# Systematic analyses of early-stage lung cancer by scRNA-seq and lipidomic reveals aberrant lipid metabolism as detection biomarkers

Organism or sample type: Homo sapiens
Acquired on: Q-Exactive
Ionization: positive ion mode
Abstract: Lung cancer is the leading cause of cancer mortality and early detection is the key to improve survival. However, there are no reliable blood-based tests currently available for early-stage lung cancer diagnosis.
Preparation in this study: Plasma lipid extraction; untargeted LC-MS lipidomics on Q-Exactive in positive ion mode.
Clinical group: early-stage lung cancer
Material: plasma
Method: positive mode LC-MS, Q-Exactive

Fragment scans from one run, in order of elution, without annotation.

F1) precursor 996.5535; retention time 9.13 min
71.074 3
86.097 23
91.932 7
125.000 13
184.074 100
185.078 6
960.569 5
996.561 9

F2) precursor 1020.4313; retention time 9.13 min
86.097 31
98.985 3
104.108 3
125.000 18
184.074 100
185.077 7
198.090 5
259.170 4

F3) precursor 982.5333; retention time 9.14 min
71.074 2
86.097 21
91.930 2
125.000 11
184.074 100
185.077 5
198.089 4
946.556 5
982.531 7

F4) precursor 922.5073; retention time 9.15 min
86.097 19
125.000 13
184.074 100
185.078 7
848.546 3
850.554 3
922.500 3

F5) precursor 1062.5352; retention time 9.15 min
86.097 21
98.985 3
104.108 3
125.000 14
184.074 100
185.077 6
1062.537 21

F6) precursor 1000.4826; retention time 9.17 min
86.097 23
91.932 4
98.985 3
104.108 3
125.000 13
184.074 100
185.078 5
964.512 3
1000.478 15

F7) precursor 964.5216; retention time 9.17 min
86.097 21
91.929 6
104.108 3
125.000 13
184.074 100
185.077 5
906.550 4
964.525 11

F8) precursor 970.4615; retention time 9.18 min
86.097 22
91.932 8
125.000 15
184.074 100
185.078 7
934.490 2
970.461 13

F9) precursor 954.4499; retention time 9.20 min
71.074 3
86.097 26
91.931 4
98.985 3
104.108 2
125.000 13
184.074 100
185.077 6
198.090 3
880.494 3
918.477 3
954.452 17

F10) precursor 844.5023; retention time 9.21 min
60.082 4
86.097 19
125.000 10
184.074 100
185.077 3
844.505 10

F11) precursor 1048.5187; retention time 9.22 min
86.097 22
98.985 3
125.000 15
184.074 100
185.077 6
1048.521 24

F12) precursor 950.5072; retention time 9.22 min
86.097 21
125.000 13
184.074 100
185.077 5
198.090 7
892.543 4
914.533 3
950.513 11

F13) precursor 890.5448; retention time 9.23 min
86.097 21
125.000 11
184.074 100
185.078 3
198.089 4
890.546 12

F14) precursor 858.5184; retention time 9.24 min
60.082 4
71.074 2
86.097 23
125.000 11
184.074 100
185.078 3
198.090 9
858.519 17

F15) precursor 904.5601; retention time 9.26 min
86.097 19
104.108 2
125.000 11
184.074 100
185.077 3
904.562 13

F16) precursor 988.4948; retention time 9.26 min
86.097 18
125.000 11
184.074 100
185.077 6
988.498 19

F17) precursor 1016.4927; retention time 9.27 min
71.074 4
86.097 29
104.107 2
125.000 16
139.016 3
184.074 100
185.077 5
198.089 8
1016.493 23

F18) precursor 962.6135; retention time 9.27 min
86.097 22
91.928 2
104.108 2
125.000 13
184.074 100
185.078 3
904.559 18
905.570 6

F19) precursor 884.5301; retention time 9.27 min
86.097 19
91.929 7
125.000 11
184.074 100
185.077 7
884.517 13

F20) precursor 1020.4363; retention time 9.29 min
71.074 2
86.097 31
91.928 2
91.934 2
98.985 2
104.107 3
125.000 15
184.074 100
185.078 7
198.090 5
203.107 2
259.169 8
1020.446 30

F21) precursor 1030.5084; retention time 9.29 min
86.097 32
91.930 3
98.985 3
104.108 3
125.000 16
184.074 100
185.078 4
198.090 6
1030.507 33

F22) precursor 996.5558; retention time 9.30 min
71.074 2
86.097 23
98.985 2
125.000 13
184.074 100
185.077 5
198.089 3
928.531 3
959.571 3
960.579 4
996.551 8

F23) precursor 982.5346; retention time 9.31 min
71.074 3
86.097 22
98.985 2
104.108 2
125.000 14
184.074 100
185.077 6
198.089 3
945.558 2
946.555 4
982.544 8

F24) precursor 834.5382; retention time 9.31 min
59.061 4
60.082 3
71.074 3
86.097 27
91.932 5
125.000 11
146.982 10
184.074 100
185.077 3
615.497 19
616.503 6
784.586 3
802.589 3
816.616 4
834.528 11

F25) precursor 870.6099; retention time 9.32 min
86.097 17
91.930 6
125.000 7
184.074 100
185.077 4
812.557 15
813.557 5

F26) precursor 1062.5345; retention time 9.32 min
86.097 22
91.929 3
98.985 3
125.000 14
184.074 100
185.077 4
1062.538 21

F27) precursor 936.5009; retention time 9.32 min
86.097 18
91.928 3
91.934 5
125.000 11
184.074 100
185.077 4
936.506 13

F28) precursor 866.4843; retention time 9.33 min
86.097 26
91.930 4
125.001 6
146.982 13
184.074 100
185.078 5
259.056 3
611.466 19
612.472 6
807.407 8
866.474 28

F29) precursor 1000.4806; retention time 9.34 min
71.074 3
86.097 23
91.930 4
98.985 3
125.000 12
184.074 100
185.077 5
1000.486 14

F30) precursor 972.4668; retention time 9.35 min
71.074 4
86.097 27
91.931 4
125.000 14
184.074 100
185.077 7
972.458 12

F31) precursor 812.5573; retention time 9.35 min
60.082 3
86.097 16
125.000 9
184.074 100
185.077 3
812.558 11

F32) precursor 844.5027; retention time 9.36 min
60.082 4
86.097 19
125.000 11
184.074 100
185.078 3
844.502 10

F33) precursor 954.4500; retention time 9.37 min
71.074 3
86.097 26
104.108 2
125.000 12
184.074 100
185.077 6
198.089 5
918.477 3
954.455 17

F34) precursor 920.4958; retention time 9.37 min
86.097 22
91.928 3
91.934 3
125.000 11
184.074 100
185.077 7
198.090 3
920.501 4

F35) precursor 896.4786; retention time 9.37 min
86.097 20
87.101 2
125.000 10
184.074 100
185.078 12
186.078 2

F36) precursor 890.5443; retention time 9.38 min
86.097 20
125.000 11
184.074 100
185.077 3
198.089 3
890.546 13

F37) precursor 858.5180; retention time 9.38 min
60.082 4
86.097 24
125.000 11
184.074 100
185.077 3
198.089 8
858.519 17

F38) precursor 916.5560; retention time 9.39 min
71.074 2
86.097 20
91.931 5
125.000 11
146.982 2
184.074 100
185.077 5
469.330 4
848.553 3
880.586 4
916.553 8

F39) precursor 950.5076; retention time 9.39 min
71.074 2
86.097 22
91.930 2
125.000 13
184.074 100
185.077 7
198.089 5
891.539 4
892.546 10
893.540 3
914.523 2
950.514 8

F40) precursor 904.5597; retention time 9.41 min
86.097 19
125.000 10
184.074 100
185.077 3
904.562 14

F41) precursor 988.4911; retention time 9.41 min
86.097 23
98.985 2
125.000 14
184.074 100
185.077 6
988.495 14

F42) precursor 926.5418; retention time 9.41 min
71.074 9
86.097 49
91.929 2
125.000 12
146.982 21
184.074 100
185.077 3
498.694 2
578.028 3
599.540 2
639.499 2
671.412 3
671.523 47
672.523 15
707.495 3
867.460 11
875.040 2
926.543 58

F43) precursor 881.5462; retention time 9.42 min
86.097 21
91.927 3
91.933 9
125.000 11
184.074 100
185.077 3
341.305 2

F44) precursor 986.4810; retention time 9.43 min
71.074 3
86.097 24
125.000 13
184.074 100
185.077 6
950.506 3
986.492 12

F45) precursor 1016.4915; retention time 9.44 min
71.074 3
86.097 27
91.927 2
91.933 4
98.985 2
104.108 2
125.000 15
184.074 100
185.077 7
198.090 8
1016.490 27

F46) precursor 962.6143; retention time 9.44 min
86.097 19
125.000 12
184.074 100
185.077 4
904.562 15
905.568 5
926.541 2

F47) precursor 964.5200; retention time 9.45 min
86.097 20
125.000 10
184.074 100
185.077 6
905.572 4
906.560 11
907.563 3
928.533 3
964.531 6

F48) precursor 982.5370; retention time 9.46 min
86.097 22
125.000 15
184.074 100
185.077 6
198.090 2
914.526 3
946.561 4
982.544 10

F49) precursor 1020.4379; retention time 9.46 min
71.074 3
86.097 31
91.931 4
98.985 4
104.108 2
125.000 15
139.016 2
184.074 100
185.078 6
198.090 6
1020.443 35

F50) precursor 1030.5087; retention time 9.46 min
86.097 29
91.931 5
104.108 2
125.000 17
184.074 100
185.077 4
198.090 6
1030.510 31

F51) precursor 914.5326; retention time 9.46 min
71.074 3
86.097 32
91.928 5
91.934 6
125.000 11
146.982 13
184.074 100
185.077 4
469.330 5
643.492 2
657.504 17
658.511 12
855.446 3
878.558 2
914.532 22

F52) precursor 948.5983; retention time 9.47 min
86.097 20
91.931 2
125.000 10
184.074 100
185.078 3
198.090 2
890.545 14
891.550 5

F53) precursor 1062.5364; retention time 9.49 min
86.097 22
91.929 3
98.985 4
104.107 2
125.000 14
184.074 100
185.077 6
1062.538 23

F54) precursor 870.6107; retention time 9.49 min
86.097 16
91.929 6
125.000 8
184.074 100
185.077 4
812.560 16
813.554 4

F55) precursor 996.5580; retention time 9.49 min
71.074 3
86.097 23
125.000 15
184.074 100
185.078 5
198.089 3
959.559 2
960.577 4
996.561 11

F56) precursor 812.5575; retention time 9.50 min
60.082 3
86.097 17
125.000 10
184.074 100
185.077 3
812.558 10

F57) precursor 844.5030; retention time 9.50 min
60.082 4
86.097 19
125.000 11
184.074 100
185.077 3
844.504 10

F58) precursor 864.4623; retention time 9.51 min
60.082 4
71.074 3
86.097 25
91.930 5
104.108 3
125.000 12
184.074 100
185.077 6
864.466 14

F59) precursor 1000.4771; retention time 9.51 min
71.074 2
86.097 22
87.101 3
91.932 3
104.108 2
125.000 12
184.074 100
185.077 6
1000.489 12

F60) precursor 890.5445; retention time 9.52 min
86.097 19
125.000 11
184.074 100
185.077 3
890.546 15

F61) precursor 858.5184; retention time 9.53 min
60.082 4
71.074 2
86.097 24
104.108 2
125.000 11
139.016 2
184.074 100
185.078 3
198.089 8
858.520 17

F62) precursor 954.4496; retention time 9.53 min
71.074 2
86.097 26
104.108 2
125.000 12
139.016 3
184.074 100
185.077 6
198.089 6
918.474 3
954.455 15

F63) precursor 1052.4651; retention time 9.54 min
86.097 24
91.928 4
98.985 2
104.108 3
125.000 16
184.074 100
185.078 6
1052.479 19

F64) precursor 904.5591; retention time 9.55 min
86.097 19
104.107 2
125.000 11
184.074 100
185.077 3
904.563 13

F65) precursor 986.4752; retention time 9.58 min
71.074 2
86.097 21
125.000 13
184.074 100
185.077 6
950.496 2
986.484 10

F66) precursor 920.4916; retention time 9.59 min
86.097 23
91.928 4
125.000 11
184.074 100
185.077 6
198.090 2
920.503 5

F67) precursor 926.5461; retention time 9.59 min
71.074 3
86.097 28
91.931 3
125.000 10
146.982 7
184.074 100
185.077 7
410.322 2
506.898 2
671.523 27
672.526 4
677.886 3
867.464 4
926.540 25

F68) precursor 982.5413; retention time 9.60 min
86.097 21
98.985 2
125.000 13
184.074 100
185.077 4
198.090 2
946.563 4
982.546 12

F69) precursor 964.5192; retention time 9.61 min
71.074 2
86.097 21
91.932 4
125.000 12
184.074 100
185.077 5
905.555 3
906.562 9
907.555 3
928.550 2
964.532 8

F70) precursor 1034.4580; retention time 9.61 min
86.097 29
91.932 2
104.108 3
125.000 14
184.074 100
185.077 6
198.090 5
1034.466 25

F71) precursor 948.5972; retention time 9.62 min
86.097 19
125.000 11
184.074 100
185.077 4
890.546 23
891.547 8

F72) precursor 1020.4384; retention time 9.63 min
71.074 4
86.097 32
91.931 5
98.985 3
104.107 2
125.000 15
139.015 3
184.074 100
185.078 5
198.089 6
1020.441 32

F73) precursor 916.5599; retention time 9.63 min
71.074 3
86.097 25
91.931 5
104.107 2
125.000 13
146.982 3
184.074 100
185.077 3
469.330 4
470.332 2
658.510 3
848.557 3
858.511 3
880.571 3
916.562 8

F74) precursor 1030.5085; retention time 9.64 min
86.097 29
91.929 3
104.108 3
125.000 13
184.074 100
185.077 4
198.091 3
1030.510 30
